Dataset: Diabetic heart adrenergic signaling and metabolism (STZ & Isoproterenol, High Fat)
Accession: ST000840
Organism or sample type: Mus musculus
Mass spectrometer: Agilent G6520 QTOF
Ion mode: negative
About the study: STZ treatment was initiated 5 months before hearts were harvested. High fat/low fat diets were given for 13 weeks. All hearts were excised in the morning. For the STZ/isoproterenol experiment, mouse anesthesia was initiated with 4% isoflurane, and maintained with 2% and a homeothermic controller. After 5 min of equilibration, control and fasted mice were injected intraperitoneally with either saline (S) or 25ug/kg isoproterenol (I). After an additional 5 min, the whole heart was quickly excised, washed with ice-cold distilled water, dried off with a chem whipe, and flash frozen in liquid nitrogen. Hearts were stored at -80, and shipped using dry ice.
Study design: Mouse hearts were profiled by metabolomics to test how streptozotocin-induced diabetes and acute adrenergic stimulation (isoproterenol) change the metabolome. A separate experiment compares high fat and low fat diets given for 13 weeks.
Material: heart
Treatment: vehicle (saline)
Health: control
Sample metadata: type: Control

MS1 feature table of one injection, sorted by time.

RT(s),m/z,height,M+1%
138,758.531,9.6e2,-
138,877.923,9.0e2,-
139,704.494,4.4e3,-
139,687.544,4.3e3,47
139,136.885,3.5e3,-
139,991.922,2.6e3,26
139,285.087,2.4e3,-
139,807.966,2.2e3,-
139,618.518,1.5e3,-
139,1009.975,1.4e3,-
139,310.271,1.4e3,-
139,691.953,1.3e3,-
139,613.877,1.2e3,-
139,690.516,1.0e3,-
139,1161.955,8.4e2,-
140,321.064,4.2e3,31
140,661.477,3.7e3,44
140,635.187,3.5e3,51
140,1159.958,2.1e3,-
140,1112.953,2.0e3,-
140,395.081,1.9e3,-
140,445.127,1.7e3,-
140,739.567,1.4e3,-
140,501.082,1.3e3,-
140,889.934,9.5e2,-
140,745.902,9.3e2,-
140,517.137,8.3e2,-
141,93.029,4.1e3,-
141,367.230,3.6e3,-
141,751.544,2.5e3,-
141,357.098,1.8e3,-
141,515.135,1.6e3,-
141,660.239,1.5e3,-
142,357.093,3.3e3,-
142,519.092,1.9e3,-
142,205.025,1.7e3,-
142,241.003,1.6e3,-
142,525.267,1.1e3,-
143,514.285,4.4e3,-
143,1172.611,3.4e3,-
